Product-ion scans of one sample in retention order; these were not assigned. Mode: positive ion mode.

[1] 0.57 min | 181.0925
55.9307 = 5
56.0471 = 44
56.9624 = 53
58.0495 = 20
72.9334 = 100
81.0418 = 33

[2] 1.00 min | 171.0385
50.0146 = 16
51.0236 = 36
62.9824 = 10
63.0225 = 31
65.0368 = 100
66.0299 = 9
75.0207 = 19
77.0368 = 13
89.0367 = 29
130.0606 = 15

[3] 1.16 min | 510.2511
128.0140 = 25
166.0577 = 14
185.0340 = 23
195.0881 = 16
199.9534 = 18
207.0089 = 20
215.0387 = 100
249.0646 = 23
304.9845 = 18
383.0896 = 14

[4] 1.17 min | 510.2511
97.0229 = 34
124.0209 = 31
124.0390 = 28
165.0470 = 41
185.0277 = 41
197.0279 = 39
215.0454 = 100
216.0411 = 37
252.0633 = 28
314.1055 = 31

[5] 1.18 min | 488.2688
55.0477 = 37
56.0428 = 28
60.0367 = 35
69.0622 = 27
72.0724 = 100
74.0512 = 30
84.0350 = 53
86.0862 = 49
98.0499 = 14
125.0575 = 21

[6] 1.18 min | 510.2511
72.0751 = 65
82.0174 = 39
86.0875 = 46
140.0501 = 27
152.9414 = 32
153.0401 = 37
185.0284 = 100
209.0648 = 27
215.0404 = 76
282.8275 = 26

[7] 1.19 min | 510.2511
72.0729 = 28
84.0374 = 38
123.0429 = 20
128.0179 = 100
185.0349 = 19
197.0253 = 19
207.0167 = 28
215.0371 = 47
220.0706 = 36
268.0485 = 47

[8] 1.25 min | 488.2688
56.0431 = 12
57.0276 = 9
60.0375 = 46
72.0725 = 100
74.0515 = 54
84.0357 = 10
86.0869 = 54
87.0895 = 8
102.0435 = 16
127.0347 = 12

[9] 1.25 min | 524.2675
58.0573 = 24
86.0865 = 51
115.0411 = 29
128.0179 = 100
167.0238 = 65
185.0296 = 59
197.0284 = 28
211.0475 = 34
215.0386 = 70
268.0580 = 27

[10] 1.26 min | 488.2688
55.0485 = 24
60.0381 = 63
72.0730 = 100
73.0736 = 19
74.0515 = 48
84.0346 = 18
86.0880 = 45
98.0481 = 14
102.0457 = 15
127.0351 = 16

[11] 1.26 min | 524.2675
56.0479 = 100
82.0228 = 26
104.0575 = 37
128.0278 = 35
180.0244 = 31
185.0463 = 45
197.0525 = 40
211.0692 = 55
215.0569 = 31
265.0665 = 24

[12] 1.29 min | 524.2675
58.0574 = 41
69.0645 = 28
100.9617 = 28
123.0435 = 45
128.0178 = 100
140.9825 = 32
144.0689 = 24
165.0490 = 31
197.0340 = 38
215.0551 = 45

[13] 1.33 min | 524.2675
55.0149 = 72
56.0499 = 100
110.0803 = 79
163.0436 = 38
203.0702 = 26
241.1102 = 53
247.0312 = 48
278.1707 = 25
365.2153 = 39
389.2962 = 24

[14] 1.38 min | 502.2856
56.0428 = 14
60.0381 = 58
69.0644 = 7
74.0522 = 69
84.0358 = 8
86.0522 = 7
86.0877 = 100
87.0891 = 9
102.0425 = 10
127.0343 = 7

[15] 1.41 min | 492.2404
56.0482 = 53
68.9145 = 33
69.0601 = 49
99.0131 = 40
128.9983 = 34
156.0376 = 42
164.0095 = 69
205.0426 = 50
211.0710 = 33
262.0511 = 100

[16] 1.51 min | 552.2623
57.0666 = 100
88.0654 = 62
102.0800 = 74
124.9919 = 34
127.0394 = 34
128.8581 = 36
195.0913 = 40
233.0450 = 54
269.0409 = 52
296.0964 = 42

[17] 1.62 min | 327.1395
53.0368 = 53
55.0554 = 100
57.0302 = 43
67.0524 = 66
96.0794 = 51
103.0536 = 72
117.0513 = 55
117.0660 = 63
153.0647 = 80
198.1160 = 54

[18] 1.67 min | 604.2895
82.0232 = 58
92.0416 = 48
128.0338 = 70
132.0383 = 100
149.0384 = 46
191.0734 = 66
215.0782 = 55
247.1347 = 61
291.0895 = 51
378.1211 = 73

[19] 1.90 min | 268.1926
65.0380 = 35
66.0462 = 33
77.0382 = 56
80.0482 = 41
91.0527 = 47
93.0562 = 28
107.0591 = 58
118.0635 = 79
167.0721 = 100
168.0785 = 45

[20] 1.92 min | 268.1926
66.0381 = 25
77.0311 = 61
80.0383 = 36
91.0439 = 57
92.0517 = 22
117.0449 = 21
118.0515 = 74
154.0465 = 24
167.0535 = 100
168.0613 = 80

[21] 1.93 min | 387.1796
51.0173 = 4
69.0242 = 5
77.0296 = 47
79.0454 = 35
91.0432 = 12
103.0427 = 21
104.0472 = 5
105.0587 = 100
106.0603 = 10

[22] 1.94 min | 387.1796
77.0293 = 38
79.0455 = 32
80.0484 = 8
91.0433 = 7
103.0425 = 23
105.0572 = 100
106.0603 = 7

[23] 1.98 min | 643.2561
57.0500 = 20
65.0314 = 11
69.0274 = 12
72.0709 = 19
195.0389 = 100
213.0526 = 27
256.0584 = 11
281.0719 = 40
282.0648 = 14
290.0656 = 16

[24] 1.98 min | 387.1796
77.0299 = 52
79.0454 = 38
91.0438 = 8
93.0591 = 5
103.0427 = 18
104.0480 = 5
105.0584 = 100
106.0602 = 5

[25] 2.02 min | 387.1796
77.0294 = 64
79.0455 = 62
91.0439 = 9
93.0598 = 4
103.0426 = 24
105.0584 = 100
106.0599 = 9

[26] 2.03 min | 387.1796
51.0166 = 7
65.0306 = 5
77.0301 = 45
78.0308 = 7
79.0451 = 42
80.0476 = 5
91.0431 = 6
103.0426 = 17
105.0581 = 100
106.0585 = 9

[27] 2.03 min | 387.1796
77.0302 = 45
78.0333 = 5
79.0457 = 33
91.0431 = 8
103.0430 = 19
105.0585 = 100
106.0622 = 7

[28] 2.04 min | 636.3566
82.0141 = 29
128.0201 = 50
211.0090 = 39
215.0464 = 24
225.0531 = 27
227.0764 = 33
310.1021 = 33
337.1308 = 100
378.1541 = 25
394.1412 = 33

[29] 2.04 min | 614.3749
56.0422 = 22
57.0633 = 67
60.0374 = 37
72.0726 = 100
74.0531 = 29
86.0863 = 28
102.0408 = 13
127.0973 = 30
182.1329 = 33
210.1233 = 14

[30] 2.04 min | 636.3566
69.0247 = 71
128.0164 = 96
211.0428 = 71
227.0746 = 81
241.0155 = 81
291.1360 = 45
337.1309 = 100
364.1389 = 34
406.1417 = 55
424.1519 = 42

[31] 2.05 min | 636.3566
182.0620 = 29
194.0419 = 25
197.0389 = 23
211.0448 = 59
227.0701 = 51
275.1354 = 41
310.0991 = 26
337.1357 = 100
346.1568 = 26
424.1522 = 35

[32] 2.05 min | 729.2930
60.0363 = 10
69.0265 = 11
195.0408 = 100
196.0402 = 9
197.0505 = 8
213.0492 = 16
281.0659 = 40
282.0725 = 10
299.0734 = 9
367.0970 = 8

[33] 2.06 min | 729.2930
109.0438 = 12
110.0454 = 8
195.0973 = 74
196.1019 = 14
197.1047 = 9
213.1122 = 17
281.1463 = 100
282.1483 = 13
367.1977 = 9
386.2142 = 10

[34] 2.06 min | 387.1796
77.0524 = 50
79.0677 = 43
91.0701 = 7
103.0705 = 21
105.0881 = 100
106.0921 = 8

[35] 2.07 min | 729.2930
109.0156 = 12
129.0229 = 11
195.0405 = 78
213.0483 = 15
214.0443 = 13
281.0708 = 100
282.0713 = 15
299.0746 = 17
367.0972 = 8
408.8180 = 16

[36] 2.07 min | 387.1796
51.0170 = 5
77.0308 = 44
79.0453 = 47
91.0435 = 6
103.0416 = 23
105.0587 = 100
106.0605 = 7

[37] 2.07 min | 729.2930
69.0254 = 23
87.0365 = 9
195.0410 = 100
196.0460 = 12
246.0552 = 15
281.0682 = 65
282.0685 = 9
283.0671 = 11
299.0729 = 15
367.1011 = 9

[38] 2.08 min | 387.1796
77.0534 = 35
79.0694 = 32
103.0737 = 24
104.0763 = 5
105.0896 = 100
106.0926 = 13

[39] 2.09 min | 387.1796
77.0291 = 36
78.0358 = 5
79.0448 = 38
91.0423 = 4
103.0422 = 23
105.0580 = 100
106.0606 = 9

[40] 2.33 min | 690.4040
110.0181 = 44
128.0294 = 69
211.0663 = 59
227.0963 = 68
373.2089 = 62
374.2078 = 38
391.2156 = 100
392.2231 = 49
460.2295 = 38
478.2417 = 82

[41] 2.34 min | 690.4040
128.0309 = 61
197.0506 = 38
211.0643 = 45
227.0951 = 50
241.0425 = 48
345.2090 = 41
373.1984 = 44
391.2164 = 100
416.2193 = 36
478.2597 = 44

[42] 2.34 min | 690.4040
110.0174 = 31
128.0302 = 56
193.0541 = 22
211.0702 = 36
227.0982 = 75
241.0396 = 52
373.1985 = 30
391.2140 = 100
460.2325 = 31
478.2420 = 47

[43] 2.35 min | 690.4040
128.0297 = 72
211.0664 = 25
227.0957 = 47
241.0408 = 39
241.0723 = 26
345.2104 = 26
346.2141 = 19
373.2053 = 31
391.2169 = 100
478.2464 = 32

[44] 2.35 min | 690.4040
110.0200 = 32
128.0305 = 47
211.0689 = 23
227.1032 = 41
241.0388 = 21
304.1853 = 21
345.2104 = 21
373.2155 = 39
391.2169 = 100
478.2551 = 35

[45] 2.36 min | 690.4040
128.0311 = 54
181.0518 = 24
227.0995 = 42
241.0381 = 24
305.1819 = 22
345.2117 = 38
373.2086 = 29
391.2185 = 100
416.2217 = 22
478.2496 = 49

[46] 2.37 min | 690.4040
128.0273 = 39
211.0652 = 65
215.0629 = 53
227.1015 = 100
241.0465 = 37
323.1006 = 46
373.2093 = 49
374.1985 = 58
391.2208 = 76
478.2462 = 51

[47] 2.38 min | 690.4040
121.0353 = 25
128.0337 = 59
174.1235 = 100
211.0656 = 27
268.1270 = 33
310.1295 = 28
391.2133 = 85
432.2414 = 47
448.2291 = 30
478.2381 = 24

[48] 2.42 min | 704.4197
128.0299 = 56
241.1144 = 51
345.2064 = 20
373.2029 = 20
391.2194 = 100
392.2323 = 30
432.2380 = 25
460.2391 = 26
478.2535 = 49
479.2495 = 22

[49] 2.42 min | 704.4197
128.0308 = 79
211.0652 = 43
241.0390 = 28
241.1141 = 68
345.2122 = 43
373.2048 = 44
391.2176 = 100
432.2434 = 33
448.2375 = 32
478.2445 = 47

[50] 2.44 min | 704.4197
128.0321 = 75
211.0636 = 30
215.0616 = 31
241.0743 = 32
241.1134 = 100
391.2203 = 79
405.2286 = 34
432.2364 = 31
460.2344 = 41
478.2424 = 60

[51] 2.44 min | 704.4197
69.0324 = 20
128.0348 = 34
211.0649 = 21
241.0399 = 27
241.1133 = 47
345.2062 = 27
391.2169 = 100
405.2408 = 21
416.2098 = 23
478.2458 = 25

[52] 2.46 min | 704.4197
69.0324 = 28
128.0298 = 83
211.0643 = 63
211.1059 = 27
241.0381 = 44
373.2243 = 24
391.2152 = 100
442.2311 = 29
478.2467 = 56
492.2635 = 24

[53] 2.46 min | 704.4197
128.0344 = 100
211.0748 = 58
241.0417 = 48
295.1207 = 47
345.2181 = 44
391.2187 = 90
392.2194 = 64
414.2229 = 46
432.2444 = 56
478.2495 = 66

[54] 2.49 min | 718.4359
128.0297 = 73
154.0487 = 26
211.0656 = 57
227.0990 = 43
241.0734 = 51
419.2437 = 100
444.2706 = 31
460.2755 = 36
488.2611 = 35
506.2801 = 60

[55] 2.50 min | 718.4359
128.0303 = 75
211.0676 = 56
215.0634 = 51
227.0988 = 96
314.1319 = 40
340.1855 = 42
419.2480 = 83
460.2727 = 69
488.2844 = 41
506.2855 = 100

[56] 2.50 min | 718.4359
128.0283 = 55
211.0703 = 30
227.0971 = 35
241.0370 = 68
241.0735 = 24
253.1447 = 31
373.2435 = 29
401.2375 = 33
419.2487 = 100
506.2889 = 52

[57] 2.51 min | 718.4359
128.0302 = 90
211.0673 = 35
227.0962 = 33
241.0427 = 51
241.0736 = 28
340.1706 = 30
401.2289 = 28
419.2470 = 100
506.2771 = 66
507.2804 = 34

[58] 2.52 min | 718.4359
128.0308 = 80
211.0635 = 65
227.1005 = 64
241.0449 = 78
310.1349 = 65
340.1759 = 51
419.2547 = 100
488.2734 = 45
506.2716 = 55
507.2834 = 41

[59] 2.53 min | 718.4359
128.0268 = 42
227.0965 = 56
241.0409 = 42
313.2284 = 50
340.1096 = 35
419.2480 = 100
420.2542 = 44
446.2468 = 36
460.2675 = 36
506.2802 = 99

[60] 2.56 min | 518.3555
55.0652 = 100
69.0788 = 31
86.1109 = 42
87.1123 = 58
93.0487 = 72
97.1177 = 26
132.1076 = 69
199.1628 = 32
274.2077 = 58
317.2487 = 26

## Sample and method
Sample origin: Antarctic bacteria
Mass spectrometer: Agilent QTOF
Study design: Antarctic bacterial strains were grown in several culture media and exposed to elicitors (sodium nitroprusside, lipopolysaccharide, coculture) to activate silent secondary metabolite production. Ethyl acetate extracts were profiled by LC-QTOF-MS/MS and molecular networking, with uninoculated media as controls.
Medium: ISP4
Treatment: lipopolysaccharide (LPS)
Data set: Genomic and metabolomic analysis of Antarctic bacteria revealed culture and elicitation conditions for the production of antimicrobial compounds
